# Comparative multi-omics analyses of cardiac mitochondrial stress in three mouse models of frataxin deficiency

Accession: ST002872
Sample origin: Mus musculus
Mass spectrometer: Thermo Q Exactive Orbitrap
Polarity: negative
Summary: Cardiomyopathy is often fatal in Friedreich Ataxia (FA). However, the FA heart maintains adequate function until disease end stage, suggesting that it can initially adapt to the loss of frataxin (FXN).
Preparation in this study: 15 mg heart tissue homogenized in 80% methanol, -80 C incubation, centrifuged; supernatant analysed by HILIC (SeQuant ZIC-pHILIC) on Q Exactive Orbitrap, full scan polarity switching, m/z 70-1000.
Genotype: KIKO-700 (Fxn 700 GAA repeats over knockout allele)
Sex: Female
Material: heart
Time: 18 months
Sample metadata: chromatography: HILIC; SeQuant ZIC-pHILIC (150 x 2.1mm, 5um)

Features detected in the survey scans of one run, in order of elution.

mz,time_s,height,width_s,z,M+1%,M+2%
258.984,401,1.8e4,21,-,-,-
116.043,401,1.6e4,57,-,-,-
122.072,401,1.6e4,29,-,-,-
198.077,401,1.4e4,35,-,-,-
143.991,402,8.1e4,36,-,-,-
229.048,402,6.3e4,16,-,-,-
154.026,402,4.6e4,153,-,-,-
231.045,402,2.4e4,10,-,-,-
456.995,402,1.8e4,23,-,-,-
126.970,402,1.8e4,14,-,-,-
101.981,402,1.6e4,26,-,-,-
150.003,402,1.5e4,18,-,-,-
144.038,402,1.4e4,35,-,-,-
183.077,402,1.2e4,23,-,-,-
185.057,403,1.4e4,23,-,-,-
234.976,403,1.2e4,8,-,-,-
272.125,403,1.2e4,6,-,-,-
177.048,405,1.8e4,49,-,-,-
119.039,405,1.8e4,47,-,-,-
197.045,405,1.7e4,68,-,-,-
164.078,405,1.6e4,5,-,-,-
160.025,405,1.4e4,19,-,-,-
203.046,405,1.3e4,10,-,-,-
135.056,405,1.3e4,19,-,-,-
322.060,406,4.9e4,12,-,-,-
132.982,406,3.7e4,77,-,-,-
404.064,406,3.4e4,12,-,-,-
388.086,406,2.6e4,10,-,-,-
222.030,406,2.0e4,10,-,-,-
470.089,406,1.4e4,8,-,-,-
306.083,407,4.1e4,13,-,-,-
104.043,407,3.9e4,19,-,-,-
133.041,407,1.6e4,56,-,-,-
486.066,407,1.3e4,8,-,-,-
128.018,407,1.2e4,5,-,-,-
246.075,408,8.3e4,15,-,-,-
147.045,408,5.7e4,17,-,-,-
249.049,408,4.4e4,14,-,-,-
109.001,408,3.3e4,37,-,-,-
172.830,408,1.6e4,18,-,-,-
